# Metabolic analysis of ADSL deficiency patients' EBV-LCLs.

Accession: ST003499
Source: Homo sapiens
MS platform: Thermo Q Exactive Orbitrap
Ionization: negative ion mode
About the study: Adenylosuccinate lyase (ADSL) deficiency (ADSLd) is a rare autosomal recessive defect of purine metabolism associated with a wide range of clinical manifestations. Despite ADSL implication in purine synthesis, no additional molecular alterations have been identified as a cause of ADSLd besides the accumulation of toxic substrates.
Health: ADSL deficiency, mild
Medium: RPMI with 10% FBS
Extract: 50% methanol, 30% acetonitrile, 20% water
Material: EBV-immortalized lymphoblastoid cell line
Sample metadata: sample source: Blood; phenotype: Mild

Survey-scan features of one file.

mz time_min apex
96.977 6.16 3.1e5
126.126 6.16 1.6e5
98.967 6.18 4.5e5
220.008 6.18 1.8e5
223.798 6.18 1.2e5
225.796 6.18 7.2e4
124.136 6.18 7.0e4
124.130 6.18 5.2e4
125.900 6.20 3.8e5
221.800 6.20 9.3e4
182.080 6.20 6.3e4
151.061 6.22 3.3e5
219.186 6.22 9.4e4
124.134 6.24 6.3e4
286.891 6.24 5.7e4
73.030 6.27 4.2e5
114.936 6.27 9.7e4
246.898 6.27 8.1e4
183.103 6.27 6.6e4
214.783 6.27 5.4e4
102.056 6.29 5.7e5
216.781 6.29 6.9e4
219.186 6.31 1.0e5
115.040 6.33 4.2e5
180.926 6.33 1.8e5
200.889 6.33 7.1e4
240.882 6.33 5.4e4
172.015 6.35 1.5e5
182.923 6.35 7.5e4
158.944 6.35 7.1e4
92.928 6.37 4.5e5
226.010 6.37 5.2e4
224.013 6.39 1.2e5
198.892 6.39 1.2e5
140.934 6.39 6.5e4
174.012 6.39 5.8e4
328.125 6.41 6.1e4
249.920 6.43 1.5e5
247.923 6.43 1.1e5
197.808 6.43 1.1e5
174.839 6.43 9.4e4
135.024 6.43 8.6e4
251.918 6.43 8.4e4
195.811 6.43 7.3e4
173.829 6.45 4.7e5
308.996 6.45 1.6e5
172.842 6.45 1.1e5
250.047 6.45 7.6e4
178.843 6.45 5.6e4
134.918 6.45 5.5e4
184.062 6.47 1.5e5
154.037 6.47 9.7e4
153.869 6.47 8.4e4
192.988 6.47 7.9e4
132.921 6.47 7.2e4
114.068 6.47 5.8e4
175.826 6.47 5.7e4
94.925 6.50 7.2e5
102.056 6.50 5.3e5
240.065 6.50 2.4e5
176.826 6.50 2.2e5
147.030 6.50 1.5e5
76.959 6.50 1.4e5
114.060 6.50 1.0e5
242.062 6.50 8.8e4
215.093 6.50 8.4e4
333.112 6.50 6.2e4
176.843 6.50 6.1e4
103.999 6.52 6.0e5
174.077 6.52 7.0e4
120.949 6.52 6.8e4
155.866 6.52 5.9e4
135.895 6.54 5.3e5
132.900 6.54 2.7e5
242.104 6.56 1.1e5
96.966 6.56 1.1e5
115.053 6.56 7.8e4
220.083 6.56 7.4e4
347.138 6.56 6.6e4
311.114 6.56 6.3e4
334.992 6.56 5.1e4
174.829 6.58 5.0e5
366.053 6.58 1.2e5
281.091 6.58 8.3e4
422.160 6.58 7.1e4
479.889 6.58 7.1e4
310.130 6.58 6.1e4
423.928 6.58 5.9e4
72.993 6.58 5.8e4
226.049 6.60 9.5e4
244.119 6.60 9.1e4
233.103 6.60 5.5e4
316.140 6.60 5.2e4
152.872 6.62 3.8e5
417.180 6.62 3.1e5
137.034 6.62 2.0e5
137.892 6.62 1.8e5
258.056 6.62 1.5e5
386.716 6.62 1.1e5
419.177 6.62 1.1e5
